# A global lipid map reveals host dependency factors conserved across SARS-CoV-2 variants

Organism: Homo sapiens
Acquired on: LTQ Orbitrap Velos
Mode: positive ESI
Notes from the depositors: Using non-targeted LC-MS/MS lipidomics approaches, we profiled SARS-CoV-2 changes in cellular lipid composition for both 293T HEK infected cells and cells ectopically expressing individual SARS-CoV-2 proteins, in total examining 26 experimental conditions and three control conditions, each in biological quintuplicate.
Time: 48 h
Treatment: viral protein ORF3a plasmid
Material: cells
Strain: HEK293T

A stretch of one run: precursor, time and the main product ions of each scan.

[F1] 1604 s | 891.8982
strong (>30%): 605.5995 341.3534
medium (5-30%): 338.3063 268.3006
weak (<5%): 891.9003

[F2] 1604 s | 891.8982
strong (>30%): 606.2842 605.6725
medium (5-30%): 268.2714
weak (<5%): 767.6705

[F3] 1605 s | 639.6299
strong (>30%): 637.1232 581.3734 580.4221 537.4359 496.1123 470.7481 451.2967 448.9990 434.4172 414.2210 358.3683 338.3419 312.2983 311.8692 311.2952 289.6894 288.7559 284.2659 283.2651 231.8597 153.8123 94.9078

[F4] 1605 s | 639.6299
strong (>30%): 622.6097 621.6777 620.8461 581.4014 312.3760 311.3303 284.3432
medium (5-30%): 604.6735 592.8674 583.3715 579.5414 578.8340 570.9567 527.4316 501.5281 488.8500 397.4067 387.3401 383.3357 374.4129 358.4373 340.3639

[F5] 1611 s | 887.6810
strong (>30%): 856.8043 855.7938 854.7810 702.7460
medium (5-30%): 871.7582 857.9032

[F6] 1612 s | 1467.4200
strong (>30%): 875.5746 864.7655
medium (5-30%): 1450.1981 1449.2478 1425.1934 1421.7317 1416.4902 1190.6547 1185.5430 901.6119 878.8713 863.5160 861.6056 849.7573 621.2596 603.4646 596.4364 590.7853 522.8280 437.1815
weak (<5%): 1385.2301

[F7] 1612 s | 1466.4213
strong (>30%): 1449.1639 1448.2971 1443.6707 1409.2954 1377.3212 877.6396 793.7292 776.7913 589.5174
medium (5-30%): 1436.9620 1430.0551 1425.1544 1407.8304 1298.3442 1283.1880 1264.2069 1212.8196 1186.0342 1093.0128 849.5764 791.8559 575.5405

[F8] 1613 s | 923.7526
strong (>30%): 906.7396 906.0960 865.8029 864.8388 863.4722 671.6498 667.7369 641.6436 600.5846 595.4977 579.6562
medium (5-30%): 850.1525 839.0068 740.9041 695.8463 673.6312 637.9658 617.5976 497.4958 451.4642 369.2415 345.3306

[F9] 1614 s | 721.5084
strong (>30%): 703.6619 702.6315 663.5264 659.7423 397.3597 366.2808 364.2960 184.0227
medium (5-30%): 693.6819 662.6558 660.9435 652.9685 639.3279 607.2495 507.4498 441.3088 382.2667 381.4129 356.3604 321.2014 209.0977 185.0647

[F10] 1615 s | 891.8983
strong (>30%): 605.5999 341.3536
medium (5-30%): 338.3065 268.3007
weak (<5%): 891.9041

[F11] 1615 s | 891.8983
strong (>30%): 606.1854 605.5775
medium (5-30%): 268.3182

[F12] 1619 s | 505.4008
strong (>30%): 488.4066 487.4725 447.2714 252.9981
medium (5-30%): 496.9568 486.4341 462.7656 461.4810 446.5326 445.2916 431.4303 423.2937 420.4626 415.3672 407.3526 405.3863 387.1802 371.0216 329.3641 321.1487 289.9231 278.2770
